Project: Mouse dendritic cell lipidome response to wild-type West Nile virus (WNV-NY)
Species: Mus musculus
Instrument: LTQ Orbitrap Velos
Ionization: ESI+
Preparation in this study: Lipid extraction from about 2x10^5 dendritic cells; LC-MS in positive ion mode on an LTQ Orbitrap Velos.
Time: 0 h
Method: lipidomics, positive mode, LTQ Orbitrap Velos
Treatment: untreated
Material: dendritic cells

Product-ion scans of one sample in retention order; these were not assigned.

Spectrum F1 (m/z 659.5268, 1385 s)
{155.1829, 28} {172.0786, 98} {173.0958, 17} {188.1620, 17} {312.3875, 22}
{346.3428, 71} {348.2584, 24} {375.3148, 42} {431.3510, 22} {474.4182, 20}
{487.4123, 43} {488.4704, 100} {489.3849, 18} {490.5636, 24} {534.5986, 24}
{563.0937, 57} {602.2855, 17} {603.3463, 30} {613.7742, 24} {617.3404, 20}
{620.9384, 34} {627.2413, 39} {637.9451, 42} {641.4573, 17} {642.6678, 98}
{643.6373, 39} {645.1136, 19} {651.6561, 26}

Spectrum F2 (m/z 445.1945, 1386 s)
{159.0202, 5} {215.0815, 14} {241.1567, 27} {271.1707, 37} {279.0567, 13}
{333.0365, 19} {335.1523, 71} {353.2201, 9} {389.1039, 100} {429.1039, 7}

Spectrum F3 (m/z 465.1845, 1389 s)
{212.9916, 19} {258.9724, 100} {409.1214, 20} {435.1392, 30} {447.3377, 12}
{448.4465, 6}

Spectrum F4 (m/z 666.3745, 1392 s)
{271.2078, 6} {279.1166, 9} {335.1797, 11} {433.1576, 4} {453.1266, 6}
{509.1893, 39} {565.2521, 17} {621.3151, 100}

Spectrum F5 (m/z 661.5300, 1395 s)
{100.0053, 18} {123.8481, 16} {152.9464, 20} {171.1506, 74} {176.8409, 19}
{194.1166, 92} {206.1161, 53} {217.0195, 100} {220.1334, 65} {223.1186, 26}
{236.1272, 24} {246.1489, 50} {248.1284, 33} {262.1430, 25} {264.1599, 26}
{336.2507, 17} {349.0443, 19} {352.2352, 19} {565.7515, 20}

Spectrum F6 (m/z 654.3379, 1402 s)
{543.1337, 4} {598.2812, 16} {599.2822, 50} {636.3743, 18} {637.3697, 100}

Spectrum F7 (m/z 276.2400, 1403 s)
{149.1711, 5} {161.1536, 7} {175.1094, 7} {231.1752, 5} {241.1579, 25}
{258.2018, 11} {259.1625, 100}

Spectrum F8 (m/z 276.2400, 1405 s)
{149.1326, 5} {161.0988, 8} {175.1373, 8} {231.2176, 5} {241.2065, 23}
{258.2260, 11} {259.1792, 100}

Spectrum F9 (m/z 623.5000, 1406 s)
{242.2323, 4} {271.2043, 7} {272.2060, 6} {273.1954, 6} {279.2015, 5}
{294.2650, 4} {335.1990, 5} {336.1664, 10} {337.1461, 10} {361.1506, 6}
{417.1625, 49} {434.1856, 10} {435.1982, 12} {510.3009, 15} {511.2277, 30}
{566.3431, 27} {567.2904, 100} {605.4742, 13}

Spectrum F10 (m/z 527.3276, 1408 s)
{135.0315, 5} {191.0965, 69} {398.1279, 76} {454.1364, 59} {510.1924, 100}

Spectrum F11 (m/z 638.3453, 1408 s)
{393.0889, 9} {394.0930, 7} {525.1838, 9} {526.1875, 29} {581.2468, 15}
{582.2506, 100}

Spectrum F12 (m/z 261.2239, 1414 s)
{121.0567, 5} {135.0863, 9} {147.0488, 5} {149.1171, 11} {159.0565, 5}
{161.1665, 7} {163.1017, 15} {173.0769, 7} {177.0948, 6} {187.1347, 5}
{243.1601, 100}

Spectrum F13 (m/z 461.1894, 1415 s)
{335.1767, 11} {405.1367, 11} {433.1374, 100} {433.8053, 5}

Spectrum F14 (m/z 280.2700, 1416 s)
{244.2282, 8} {245.2265, 42} {262.2372, 22} {263.2075, 100} {263.8305, 4}

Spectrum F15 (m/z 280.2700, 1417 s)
{244.2099, 8} {245.2146, 42} {262.2297, 21} {263.1969, 100} {263.8885, 4}

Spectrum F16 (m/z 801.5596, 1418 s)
{203.1568, 6} {219.1017, 100} {560.1816, 5} {728.3781, 10} {783.3777, 6}
{784.0227, 4} {784.6572, 31}

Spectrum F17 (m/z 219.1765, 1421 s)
{107.1327, 13} {111.0807, 5} {121.0921, 24} {123.1235, 18} {135.1173, 31}
{137.1355, 10} {141.0976, 18} {145.0829, 8} {149.1595, 28} {161.1039, 14}
{163.0460, 100} {175.1243, 6} {177.1334, 11} {191.1538, 9} {201.1158, 81}
{203.2158, 8}

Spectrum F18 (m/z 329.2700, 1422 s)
{81.0678, 11} {83.0570, 75} {95.1258, 14} {97.1030, 6} {101.0615, 73}
{111.1082, 10} {117.0972, 7} {123.0528, 13} {187.1474, 9} {211.2458, 53}
{229.2637, 35} {237.1342, 11} {245.1863, 6} {250.9774, 25} {253.0389, 67}
{255.2769, 12} {268.3325, 33} {269.1963, 17} {273.2301, 11} {281.2512, 95}
{282.3083, 11} {283.2869, 6} {287.2214, 8} {295.2660, 12} {297.1844, 7}
{301.1818, 10} {311.2005, 100} {312.2267, 25}

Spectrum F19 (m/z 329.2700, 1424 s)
{81.1168, 6} {83.0525, 59} {95.1241, 18} {101.0496, 66} {109.0848, 11}
{111.1328, 10} {117.0430, 8} {123.1482, 18} {175.0841, 5} {187.1614, 6}
{211.1643, 46} {219.1982, 6} {227.2117, 5} {237.2342, 10} {251.0302, 40}
{253.0715, 73} {255.2071, 10} {257.2126, 9} {268.3322, 24} {269.2779, 11}
{273.2213, 6} {281.2550, 55} {282.2119, 7} {287.2513, 10} {294.3213, 12}
{301.2626, 15} {311.2224, 100} {312.2739, 27}

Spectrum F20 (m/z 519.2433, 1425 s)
{194.2317, 19} {206.1330, 15} {220.1360, 15} {271.2244, 6} {280.3026, 26}
{291.1768, 6} {313.1724, 6} {318.3660, 47} {320.3653, 18} {338.4160, 16}
{354.2874, 6} {377.3024, 20} {391.2899, 6} {397.3460, 76} {403.6679, 5}
{433.1067, 6} {443.3415, 9} {451.3093, 35} {459.4370, 36} {460.5021, 36}
{461.4048, 11} {463.1840, 26} {476.3339, 6} {487.2726, 8} {488.3959, 19}
{501.4373, 100} {502.3734, 58} {510.3383, 10}

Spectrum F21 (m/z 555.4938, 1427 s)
{253.0907, 9} {261.2920, 7} {278.2703, 47} {279.2832, 8} {283.2941, 6}
{295.3479, 5} {299.8252, 9} {337.0647, 5} {339.2151, 8} {414.3994, 8}
{424.3718, 5} {431.5080, 6} {438.3586, 5} {443.2639, 6} {456.3772, 7}
{457.3526, 6} {483.5252, 7} {485.4709, 7} {494.5275, 6} {497.3655, 18}
{499.3986, 45} {501.4639, 11} {514.2120, 5} {519.3048, 7} {520.5361, 12}
{525.2112, 8} {537.3649, 23} {538.5632, 100}

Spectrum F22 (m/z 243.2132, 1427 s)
{109.1364, 9} {119.1232, 8} {121.1007, 18} {123.1318, 5} {131.0571, 23}
{135.0996, 15} {145.1340, 30} {147.1719, 30} {149.1394, 14} {159.1031, 38}
{161.0707, 40} {163.1627, 5} {171.1535, 5} {173.0989, 100} {175.2258, 16}
{187.1396, 100} {201.1781, 49} {215.1739, 34} {225.2149, 5}

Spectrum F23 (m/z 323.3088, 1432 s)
{151.0206, 6} {171.0107, 4} {175.2115, 5} {193.1867, 6} {195.1350, 6}
{205.1620, 5} {217.1302, 12} {221.0841, 6} {222.1144, 4} {225.2767, 9}
{237.1934, 5} {245.1692, 7} {251.2373, 5} {261.1308, 12} {263.2130, 4}
{267.2313, 23} {269.2798, 11} {277.1566, 10} {278.2191, 84} {282.1265, 39}
{287.2462, 15} {295.2775, 5} {305.3093, 100} {306.1641, 24}

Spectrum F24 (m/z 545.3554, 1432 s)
{99.0617, 22} {146.0545, 19} {223.8274, 20} {236.2413, 26} {237.8616, 20}
{291.8080, 21} {316.1976, 100} {317.2018, 99} {335.2150, 37} {376.9883, 24}
{382.1658, 22} {384.8751, 26}

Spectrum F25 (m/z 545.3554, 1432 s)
{178.0839, 8} {292.2582, 7} {294.7712, 23} {316.2874, 81} {317.1842, 100}
{318.3439, 53} {332.3185, 7} {337.3255, 11} {374.2735, 8} {405.0632, 15}
{433.3180, 10} {442.4287, 14} {456.9082, 10} {472.1828, 7} {482.5767, 7}
{483.1770, 7} {485.4664, 20} {486.4292, 89} {489.2649, 44} {499.4149, 18}
{500.4371, 24} {507.2592, 14} {509.4397, 15} {510.3899, 9} {513.2487, 10}
{527.5510, 63} {528.5164, 56} {536.2808, 7}

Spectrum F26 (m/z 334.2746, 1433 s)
{91.0551, 1} {241.2741, 1} {316.2666, 1} {334.2744, 100}

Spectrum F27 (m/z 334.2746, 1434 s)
{92.1174, 7} {109.1076, 8} {135.1641, 8} {151.1429, 22} {152.0778, 8}
{180.0758, 5} {189.1609, 6} {193.1697, 12} {196.0836, 9} {198.1357, 12}
{214.1316, 7} {220.2430, 10} {222.2254, 13} {235.0975, 5} {252.2073, 11}
{259.0913, 7} {272.2970, 7} {274.2543, 7} {278.2824, 14} {290.2162, 9}
{292.2009, 26} {293.1711, 17} {298.2419, 15} {304.2590, 46} {306.2735, 12}
{316.3763, 84} {317.2800, 100}

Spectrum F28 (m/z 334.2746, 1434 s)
{151.1109, 2} {152.1325, 1} {184.0916, 2} {208.1231, 1} {212.2574, 2}
{222.1993, 2} {224.1753, 2} {236.2046, 1} {240.1548, 1} {241.2679, 2}
{243.1497, 1} {250.2900, 3} {259.1296, 1} {261.2241, 1} {264.2449, 2}
{278.0495, 3} {290.1493, 1} {292.1649, 1} {292.9860, 2} {295.1011, 1}
{297.1010, 1} {299.2745, 3} {304.3083, 5} {316.2674, 8} {317.2892, 13}
{318.1614, 1} {328.0121, 1} {334.2697, 100}

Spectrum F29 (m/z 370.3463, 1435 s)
{116.9690, 24} {195.0378, 100} {268.9516, 6} {311.0001, 4} {329.0105, 5}

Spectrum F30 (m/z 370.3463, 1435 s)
{195.0421, 26} {227.2141, 34} {268.8563, 5} {295.0726, 14} {310.8009, 19}
{313.2578, 4} {314.2118, 23} {325.3470, 23} {327.1799, 7} {328.9747, 91}
{334.3918, 11} {338.3019, 7} {353.2557, 100} {355.1352, 8} {362.3562, 5}
